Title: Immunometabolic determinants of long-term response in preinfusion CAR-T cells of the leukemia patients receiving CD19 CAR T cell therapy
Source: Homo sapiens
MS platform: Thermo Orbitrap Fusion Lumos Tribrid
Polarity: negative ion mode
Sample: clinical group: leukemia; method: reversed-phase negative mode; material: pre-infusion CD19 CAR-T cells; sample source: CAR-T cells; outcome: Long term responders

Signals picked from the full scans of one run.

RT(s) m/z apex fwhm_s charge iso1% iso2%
657 647.052 6.2e4 8 - - -
657 697.047 5.7e4 17 - - -
657 404.981 5.7e4 38 - - -
657 296.981 4.9e4 6 - - -
658 649.034 4.8e4 5 - - -
659 202.039 2.3e5 5 - - -
660 202.050 2.5e5 11 - - -
661 667.023 6.6e4 7 - - -
661 498.984 6.0e4 13 - - -
661 543.029 5.8e4 13 - - -
661 639.030 5.7e4 14 - - -
661 747.045 4.5e4 12 - - -
661 380.980 4.4e4 6 - - -
661 591.010 4.4e4 14 - - -
662 202.031 9.7e4 9 - - -
662 599.036 5.5e4 5 - - -
662 802.562 6.2e4 11 - - -
662 359.015 4.6e4 37 - - -
662 579.009 4.4e4 18 - - -
663 202.472 2.5e5 9 - - -
663 725.044 6.3e4 15 - - -
663 804.575 5.3e4 5 - - -
663 551.015 4.8e4 11 - - -
663 571.023 4.7e4 20 - - -
664 531.028 5.0e4 18 - - -
665 808.286 6.9e4 3 - - -
665 253.011 4.8e4 29 - - -
667 330.983 4.7e4 17 - - -
669 757.049 4.5e4 3 - - -
669 201.999 1.7e5 5 - - -
669 635.016 7.0e4 19 - - -
669 643.004 4.5e4 5 - - -
670 202.045 2.6e5 4 - - -
670 202.109 2.0e5 2 - - -
670 808.313 1.5e5 7 - - -
670 202.115 1.1e5 3 - - -
674 595.411 4.6e4 6 - - -
675 118.927 9.3e4 12 - - -
675 537.000 5.0e4 8 - - -
675 202.052 1.8e5 5 - - -
675 194.907 1.3e5 9 - - -
675 804.576 5.8e4 15 - - -
675 725.044 5.0e4 12 - - -
675 462.984 4.5e4 5 - - -
675 689.026 4.4e4 6 - - -
676 201.352 1.4e5 5 - - -
676 202.809 1.3e5 5 - - -
676 605.006 1.0e5 33 - - -
676 286.996 6.9e4 7 - - -
676 621.000 5.0e4 3 - - -
676 599.016 4.9e4 7 - - -
676 254.988 4.5e4 18 - - -
676 633.000 6.8e4 37 - - -
676 595.002 6.3e4 28 - - -
676 775.040 6.0e4 17 - - -
676 707.016 5.9e4 5 - - -
676 498.984 5.2e4 25 - - -
676 343.020 4.8e4 8 - - -
676 566.990 4.5e4 21 - - -
677 286.995 5.0e4 13 - - -
677 224.997 4.7e4 18 - - -
678 202.471 6.9e4 4 - - -
679 202.043 2.4e5 10 - - -
679 202.115 1.1e5 2 - - -
679 202.032 8.1e4 3 - - -
679 201.909 7.7e4 8 - - -
681 733.030 6.5e4 28 - - -
681 765.035 6.4e4 8 - - -
681 677.028 5.9e4 8 - - -
681 657.019 5.8e4 3 - - -
681 687.009 5.1e4 10 - - -
681 507.028 4.6e4 3 - - -
681 510.984 4.6e4 14 - - -
681 319.020 4.6e4 20 - - -
681 857.040 4.4e4 7 - - -
681 202.109 2.8e5 3 - - -
681 202.036 2.2e5 3 - - -
681 202.113 2.2e5 3 - - -
681 202.000 2.2e5 5 - - -
681 202.118 1.6e5 7 - - -
681 200.861 1.2e5 49 - - -
681 187.942 6.7e4 12 - - -
682 598.996 5.7e4 13 - - -
682 589.013 5.5e4 17 - - -
682 851.595 5.2e4 3 - - -
682 675.011 4.4e4 6 - - -
684 281.005 4.8e4 3 - - -
684 202.115 1.4e5 3 - - -
684 808.286 1.1e5 8 - - -
685 101.934 2.8e5 8 - - -
685 202.030 1.1e5 6 - - -
685 202.124 9.0e4 3 - - -
687 202.251 6.5e4 5 - - -
687 595.410 5.0e4 15 - - -
687 579.009 4.9e4 21 - - -
687 685.013 4.7e4 3 - - -
687 599.016 4.7e4 6 - - -
687 825.037 4.6e4 4 - - -
688 698.912 7.3e4 13 - - -
688 793.030 5.8e4 20 - - -
689 733.030 6.0e4 16 - - -
689 727.025 4.8e4 4 - - -
689 743.034 9.2e4 9 - - -
689 667.024 6.1e4 14 - - -
689 643.004 4.7e4 10 - - -
689 564.992 4.4e4 7 - - -
690 607.003 4.5e4 4 - - -
690 201.683 1.9e5 6 - - -
690 857.039 4.4e4 7 - - -
690 609.019 4.4e4 7 - - -
691 248.974 3.1e5 140 - - -
693 593.411 2.8e5 30 1 45 -
693 631.004 6.4e4 15 - - -
693 585.000 4.4e4 9 - - -
693 613.013 8.6e4 69 - - -
693 645.021 6.9e4 5 - - -
693 410.163 6.0e4 7 - - -
693 230.990 6.0e4 3 - - -
693 282.982 5.9e4 8 - - -
693 202.992 5.8e4 40 - - -
693 258.982 5.6e4 18 - - -
693 783.028 5.3e4 11 - - -
693 578.990 5.3e4 4 - - -
693 558.984 4.5e4 8 - - -
693 532.987 4.4e4 3 - - -
696 201.352 3.1e5 3 - - -
696 808.286 2.0e5 3 - - -
696 687.010 8.7e4 15 - - -
696 559.003 6.6e4 7 - - -
696 483.028 5.8e4 5 - - -
697 202.106 2.9e5 4 - - -
697 178.293 1.1e5 3 - - -
697 118.927 1.1e5 15 - - -
697 595.003 9.1e4 7 - - -
697 669.018 8.8e4 15 - - -
697 843.027 7.4e4 6 - - -
697 429.038 5.2e4 10 - - -
697 399.026 4.6e4 19 - - -
697 263.014 4.4e4 15 - - -
697 216.854 1.5e5 8 - - -
697 194.907 1.2e5 7 - - -
697 191.108 6.2e4 47 - - -
697 531.029 5.5e4 5 - - -
697 561.019 4.9e4 6 - - -
697 493.031 4.8e4 3 - - -
697 502.978 4.7e4 12 - - -
697 379.021 4.4e4 7 - - -
698 825.036 6.4e4 8 - - -
698 425.024 5.1e4 9 - - -
698 793.032 8.7e4 7 - - -
698 265.148 6.6e4 15 - - -
698 199.024 6.5e4 3 - - -
698 571.023 5.8e4 7 - - -
698 136.892 4.6e4 6 - - -
699 751.020 7.0e4 19 - - -
699 783.027 6.5e4 4 - - -
699 715.004 6.0e4 11 - - -
699 795.014 4.6e4 6 - - -
700 665.006 1.0e5 14 - - -
700 635.017 7.6e4 13 - - -
700 655.003 6.6e4 6 - - -
700 595.003 5.9e4 2 - - -
701 520.987 5.4e4 22 - - -
701 248.997 9.0e4 19 - - -
701 224.996 8.8e4 3 - - -
701 747.010 7.5e4 6 - - -
701 590.990 7.1e4 12 - - -
701 633.001 7.1e4 4 - - -
701 330.983 6.4e4 8 - - -
701 169.009 6.1e4 10 - - -
701 568.987 5.1e4 24 - - -
702 564.993 6.0e4 4 - - -
702 589.014 5.8e4 8 - - -
702 695.016 5.7e4 11 - - -
702 327.009 5.4e4 3 - - -
703 821.020 6.3e4 3 - - -
703 833.021 5.4e4 3 - - -
703 245.003 1.0e5 7 - - -
703 397.031 7.5e4 8 - - -
704 507.011 1.4e5 17 - - -
704 697.013 9.9e4 10 - - -
704 511.042 6.8e4 5 - - -
704 500.982 6.2e4 7 - - -
704 629.027 6.2e4 6 - - -
705 603.011 9.0e4 13 - - -
705 612.993 7.3e4 8 - - -
706 254.991 1.2e5 5 - - -
706 411.010 2.3e5 11 - - -
706 233.005 2.1e5 12 - - -
706 190.994 1.9e5 17 - - -
706 269.004 1.8e5 12 - - -
706 257.006 1.7e5 20 - - -
706 419.016 1.4e5 13 - - -
706 135.971 1.3e5 11 - - -
706 240.975 1.2e5 2 - - -
706 332.983 1.1e5 8 - - -
706 191.014 9.9e4 8 - - -
706 501.038 8.7e4 8 - - -
706 578.991 8.5e4 4 - - -
706 481.031 7.2e4 3 - - -
706 479.035 7.0e4 4 - - -
707 323.014 2.8e5 17 - - -
707 286.996 2.8e5 13 - - -
707 274.996 2.7e5 14 - - -
707 399.010 2.6e5 13 - - -
707 283.002 2.5e5 15 - - -
707 445.013 2.1e5 12 - - -
707 363.009 2.0e5 13 - - -
707 412.989 1.9e5 12 - - -
707 425.007 1.8e5 13 - - -
707 152.997 1.8e5 20 - - -
707 537.020 1.8e5 13 - - -
707 495.010 1.8e5 13 - - -
707 372.994 1.8e5 10 - - -
707 305.004 1.8e5 19 - - -
707 305.024 1.7e5 17 - - -
707 519.010 1.4e5 14 - - -
707 547.004 1.3e5 14 - - -
707 210.999 1.2e5 12 - - -
707 451.022 1.1e5 17 - - -
707 627.031 1.1e5 8 - - -
707 517.033 1.0e5 8 - - -
707 559.023 9.1e4 8 - - -
707 149.995 8.4e4 6 - - -
707 410.163 3.2e5 6 - - -
707 278.974 3.2e5 11 - - -
707 260.983 2.9e5 11 - - -
707 334.997 2.9e5 13 - - -
707 310.996 2.4e5 12 - - -
707 349.013 2.1e5 16 - - -
707 379.003 2.0e5 15 - - -
707 353.005 1.9e5 16 - - -
707 196.986 1.8e5 11 - - -
707 395.015 1.7e5 13 - - -
707 284.998 1.7e5 18 - - -
707 345.000 1.7e5 13 - - -
707 447.028 1.6e5 14 - - -
707 128.997 1.4e5 17 - - -
707 413.025 1.4e5 13 - - -
707 262.994 1.4e5 12 - - -
707 337.011 1.4e5 17 - - -
707 615.011 1.3e5 10 - - -
707 252.975 1.3e5 7 - - -
707 449.024 1.2e5 16 - - -
707 569.026 1.1e5 18 - - -
707 637.013 1.0e5 15 - - -
707 372.976 1.0e5 11 - - -
707 367.021 1.0e5 11 - - -
707 709.035 1.0e5 3 - - -
707 337.031 1.0e5 9 - - -
707 382.980 1.0e5 5 - - -
707 379.021 1.0e5 16 - - -
707 473.026 9.8e4 13 - - -
707 310.980 8.8e4 4 - - -
708 466.998 2.5e5 13 - - -
708 316.922 2.2e5 8 - - -
708 393.000 2.2e5 13 - - -
708 437.024 2.0e5 15 - - -
708 158.988 1.7e5 11 - - -
708 404.982 1.7e5 12 - - -
708 511.004 1.7e5 14 - - -
708 296.998 1.7e5 12 - - -
708 477.019 1.5e5 15 - - -
708 238.982 1.4e5 8 - - -
708 441.019 1.4e5 13 - - -
708 313.011 1.3e5 14 - - -
708 551.036 1.1e5 6 - - -
708 132.991 9.7e4 11 - - -
708 808.286 3.2e5 8 - - -
708 246.984 3.0e5 8 - - -
708 236.980 2.9e5 11 - - -
708 360.994 2.9e5 11 - - -
708 458.991 2.9e5 11 - - -
708 161.011 2.9e5 9 - - -
708 328.987 2.7e5 9 - - -
708 208.984 2.7e5 12 - - -
708 220.985 2.6e5 13 - - -
708 304.987 2.6e5 15 - - -
708 234.984 2.6e5 12 - - -
708 354.985 2.5e5 12 - - -
708 413.006 2.5e5 10 - - -
708 471.010 2.5e5 13 - - -
708 118.005 2.3e5 10 - - -
708 331.002 2.3e5 15 - - -
708 210.986 2.2e5 8 - - -
708 453.020 2.2e5 13 - - -
708 161.914 2.2e5 11 - - -
708 314.991 2.1e5 11 - - -
708 344.982 2.1e5 9 - - -
708 292.988 2.1e5 8 - - -
708 306.984 2.0e5 8 - - -
708 222.984 1.9e5 8 - - -
708 422.992 1.9e5 11 - - -
708 402.985 1.8e5 12 - - -
708 377.006 1.8e5 9 - - -
708 201.000 1.8e5 13 - - -
708 437.007 1.8e5 10 - - -
708 499.023 1.7e5 11 - - -
708 387.027 1.7e5 13 - - -
708 474.986 1.7e5 12 - - -
708 364.988 1.6e5 11 - - -
708 518.991 1.6e5 13 - - -
708 293.005 1.6e5 13 - - -
708 486.878 1.5e5 4 - - -
708 469.013 1.5e5 11 - - -
708 504.995 1.5e5 13 - - -
708 359.015 1.4e5 4 - - -
708 494.993 1.4e5 10 - - -
708 419.034 1.4e5 15 - - -
708 409.013 1.4e5 12 - - -
708 407.015 1.3e5 16 - - -
708 427.022 1.3e5 14 - - -
708 520.988 1.3e5 12 - - -
708 287.013 1.3e5 17 - - -
708 311.014 1.3e5 7 - - -
708 557.027 1.2e5 11 - - -
708 521.027 1.2e5 8 - - -
708 440.983 1.2e5 11 - - -
708 159.008 1.1e5 12 - - -
708 185.003 1.1e5 18 - - -
708 593.029 1.1e5 5 - - -
708 173.004 1.1e5 18 - - -
708 556.988 9.8e4 15 - - -
708 566.991 9.5e4 20 - - -
708 471.028 8.3e4 7 - - -
709 439.004 3.3e5 10 - - -
709 374.991 3.2e5 13 - - -
709 339.008 3.2e5 15 - - -
709 348.994 3.1e5 9 - - -
709 384.995 3.1e5 13 - - -
709 201.072 3.0e5 11 - - -
709 473.007 3.0e5 13 - - -
709 367.004 3.0e5 13 - - -
709 142.993 3.0e5 11 - - -
709 316.987 2.8e5 13 - - -
709 294.984 2.8e5 12 - - -
709 320.999 2.7e5 12 - - -
709 431.016 2.7e5 13 - - -
709 398.991 2.7e5 9 - - -
709 433.013 2.6e5 15 - - -
709 463.023 2.6e5 7 - - -
709 204.988 2.5e5 11 - - -
709 429.001 2.5e5 13 - - -
709 401.899 2.4e5 7 - - -
709 489.001 2.4e5 12 - - -
709 338.990 2.3e5 13 - - -
709 487.022 2.3e5 13 - - -
709 318.984 2.3e5 13 - - -
709 403.003 2.3e5 13 - - -
709 405.001 2.2e5 11 - - -
709 482.992 2.2e5 9 - - -
709 515.016 2.1e5 13 - - -
709 435.009 2.1e5 11 - - -
709 465.001 2.1e5 12 - - -
709 223.000 2.0e5 14 - - -
709 497.026 2.0e5 11 - - -
709 322.979 2.0e5 8 - - -
709 555.010 1.9e5 11 - - -
709 288.993 1.9e5 13 - - -
709 321.018 1.8e5 11 - - -
709 197.004 1.8e5 13 - - -
709 459.011 1.8e5 14 - - -
709 385.012 1.8e5 14 - - -
709 322.996 1.8e5 15 - - -
709 539.018 1.8e5 12 - - -
709 535.024 1.7e5 12 - - -
709 333.018 1.6e5 15 - - -
709 290.989 1.6e5 10 - - -
709 438.986 1.6e5 10 - - -
709 472.988 1.6e5 12 - - -
709 429.019 1.6e5 12 - - -
709 416.982 1.6e5 12 - - -
709 340.986 1.6e5 12 - - -
709 286.977 1.6e5 11 - - -
709 462.986 1.5e5 12 - - -
709 272.981 1.5e5 13 - - -
709 573.021 1.5e5 11 - - -
709 417.018 1.5e5 11 - - -
709 394.979 1.5e5 9 - - -
709 295.001 1.5e5 13 - - -
709 387.009 1.5e5 15 - - -
709 511.023 1.4e5 13 - - -
709 262.979 1.4e5 6 - - -
709 450.986 1.4e5 11 - - -
709 445.032 1.4e5 13 - - -
709 185.912 1.3e5 24 - - -
709 146.000 1.3e5 6 - - -
709 435.027 1.3e5 10 - - -
709 175.000 1.3e5 11 - - -
709 501.020 1.3e5 11 - - -
709 347.015 1.3e5 15 - - -
709 345.017 1.3e5 13 - - -
709 370.980 1.3e5 9 - - -
709 579.031 1.1e5 12 - - -
709 357.017 1.1e5 7 - - -
709 425.024 1.1e5 13 - - -
709 353.025 1.0e5 11 - - -
709 483.028 9.7e4 11 - - -
709 493.032 9.6e4 14 - - -
709 451.040 8.9e4 8 - - -
